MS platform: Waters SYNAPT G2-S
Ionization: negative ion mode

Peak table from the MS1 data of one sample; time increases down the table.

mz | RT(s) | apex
111.008 | 289 | 1.1e2
139.040 | 289 | 7.4e1
204.964 | 290 | 1.8e2
204.967 | 294 | 1.6e2
529.068 | 294 | 1.6e2
378.917 | 294 | 1.2e2
191.020 | 294 | 1.2e2
178.051 | 295 | 2.3e2
320.935 | 295 | 2.0e2
178.977 | 295 | 1.2e2
254.918 | 296 | 1.4e2
184.097 | 297 | 8.5e1
178.949 | 299 | 1.1e2
136.922 | 299 | 7.2e1
195.913 | 300 | 2.3e2
103.015 | 302 | 2.1e2
248.961 | 302 | 1.0e2
248.899 | 303 | 1.7e2
289.885 | 303 | 9.4e1
130.041 | 304 | 1.5e2
206.974 | 308 | 9.3e1
171.104 | 310 | 1.5e2
121.029 | 312 | 1.1e2
280.972 | 312 | 9.8e1
151.925 | 313 | 1.2e2
289.886 | 315 | 1.6e2
125.026 | 315 | 1.0e2
171.101 | 317 | 2.0e2
178.979 | 317 | 1.1e2
176.959 | 318 | 1.3e2
229.019 | 318 | 6.4e1
200.881 | 323 | 6.5e1
248.960 | 324 | 1.4e2
175.959 | 325 | 2.2e2
146.938 | 325 | 1.3e2
164.926 | 326 | 1.5e2
227.982 | 326 | 1.1e2
218.982 | 326 | 1.0e2
130.041 | 326 | 9.8e1
171.105 | 326 | 9.4e1
529.066 | 327 | 1.8e2
163.941 | 328 | 1.0e2
209.028 | 331 | 2.3e2
178.949 | 336 | 1.3e2
151.010 | 337 | 1.8e2
206.973 | 337 | 1.4e2
134.035 | 339 | 8.8e1
1033.213 | 340 | 8.6e1
232.974 | 344 | 1.4e2
200.985 | 344 | 1.1e2
204.966 | 347 | 1.4e2
191.019 | 349 | 1.3e2
283.986 | 350 | 8.0e1
306.919 | 351 | 1.6e2
102.948 | 351 | 1.3e2
178.948 | 351 | 1.0e2
974.199 | 351 | 1.0e2
555.044 | 352 | 1.9e2
486.093 | 352 | 1.8e2
146.938 | 352 | 1.3e2
273.062 | 353 | 1.5e2
125.097 | 353 | 1.2e2
321.043 | 354 | 2.0e2
102.971 | 354 | 1.9e2
200.496 | 354 | 9.0e1
631.183 | 355 | 2.2e2
175.959 | 356 | 2.4e2
541.029 | 358 | 1.8e2
207.994 | 358 | 1.8e2
141.923 | 358 | 1.1e2
486.089 | 359 | 1.6e2
235.926 | 360 | 1.9e2
101.940 | 360 | 1.0e2
296.618 | 361 | 2.0e2
602.188 | 361 | 1.4e2
158.961 | 361 | 1.2e2
690.080 | 383 | 2.3e2
437.804 | 387 | 2.3e2
909.348 | 389 | 2.3e2
438.926 | 394 | 2.3e2
450.362 | 394 | 2.2e2
434.948 | 396 | 2.0e2
438.718 | 397 | 2.0e2
439.119 | 398 | 2.4e2
450.516 | 398 | 2.2e2
212.983 | 399 | 1.2e2
349.003 | 401 | 2.0e2
440.192 | 401 | 2.0e2
437.812 | 401 | 1.6e2
909.687 | 403 | 2.3e2
306.920 | 403 | 1.6e2
438.767 | 405 | 1.7e2
438.863 | 407 | 2.4e2
438.185 | 407 | 1.2e2
450.498 | 409 | 2.3e2
450.521 | 410 | 1.8e2
422.984 | 411 | 2.2e2
265.149 | 417 | 2.3e2
242.944 | 418 | 1.7e2
525.034 | 418 | 1.6e2
441.255 | 420 | 8.4e1
349.003 | 421 | 2.1e2
207.994 | 422 | 1.9e2
501.731 | 423 | 2.2e2
486.091 | 423 | 1.9e2
412.981 | 423 | 1.1e2
249.084 | 424 | 2.1e2
173.997 | 426 | 1.6e2
200.997 | 429 | 1.6e2
130.040 | 433 | 1.2e2
112.986 | 436 | 2.4e2
320.936 | 437 | 1.9e2
297.120 | 438 | 1.1e2
977.421 | 439 | 1.4e2
178.050 | 441 | 2.2e2
602.190 | 441 | 1.5e2
269.045 | 441 | 1.5e2
173.998 | 444 | 1.5e2
160.017 | 444 | 1.1e2
792.385 | 445 | 1.3e2
438.981 | 446 | 2.4e2
219.075 | 448 | 1.7e2
184.097 | 448 | 1.3e2
171.958 | 453 | 1.6e2
594.247 | 453 | 1.0e2
117.929 | 454 | 1.2e2
471.087 | 455 | 2.0e2
200.987 | 455 | 1.6e2
168.004 | 455 | 1.4e2
469.166 | 458 | 2.0e2
280.973 | 458 | 1.4e2
191.020 | 458 | 9.4e1
196.984 | 459 | 2.3e2
594.240 | 463 | 1.1e2
957.450 | 466 | 2.3e2
483.274 | 466 | 2.0e2
207.994 | 466 | 1.6e2
975.421 | 466 | 1.6e2
158.082 | 466 | 8.4e1
807.380 | 467 | 1.2e2
106.041 | 468 | 1.7e2
353.201 | 468 | 1.2e2
313.237 | 468 | 1.2e2
500.179 | 468 | 1.1e2
151.012 | 469 | 2.4e2
130.040 | 469 | 2.3e2
412.986 | 469 | 1.5e2
476.050 | 470 | 1.6e2
171.958 | 470 | 1.5e2
322.046 | 470 | 1.5e2
135.971 | 470 | 1.3e2
186.113 | 470 | 1.2e2
957.463 | 471 | 1.7e2
178.965 | 471 | 1.6e2
813.368 | 471 | 1.5e2
977.437 | 471 | 1.5e2
555.044 | 474 | 1.3e2
313.059 | 476 | 1.7e2
499.170 | 479 | 1.9e2
327.216 | 479 | 1.8e2
975.422 | 479 | 9.6e1
249.086 | 480 | 1.7e2
321.206 | 480 | 1.3e2
228.978 | 480 | 1.2e2
345.156 | 482 | 1.6e2
353.201 | 482 | 1.6e2
178.049 | 482 | 1.3e2
121.028 | 483 | 2.2e2
422.986 | 483 | 2.1e2
205.014 | 483 | 1.6e2
433.238 | 483 | 1.3e2
602.193 | 483 | 1.1e2
501.229 | 483 | 9.0e1
476.045 | 485 | 1.8e2
795.408 | 485 | 1.7e2
100.934 | 485 | 1.2e2
631.380 | 485 | 7.9e1
327.219 | 489 | 1.8e2
124.051 | 489 | 1.2e2
814.370 | 489 | 9.3e1
200.994 | 491 | 1.6e2
209.082 | 491 | 1.5e2
178.052 | 492 | 2.1e2
103.015 | 492 | 1.6e2
401.004 | 492 | 1.5e2
158.081 | 492 | 8.2e1
193.087 | 493 | 1.9e2
120.056 | 493 | 1.9e2
377.272 | 493 | 1.2e2
228.982 | 493 | 1.0e2
173.998 | 494 | 1.7e2
103.015 | 494 | 1.6e2
187.097 | 496 | 2.3e2
255.196 | 496 | 1.5e2
377.246 | 496 | 8.8e1
296.617 | 497 | 2.1e2
325.180 | 497 | 1.4e2
184.097 | 498 | 1.0e2
248.962 | 499 | 1.4e2
341.005 | 500 | 2.0e2
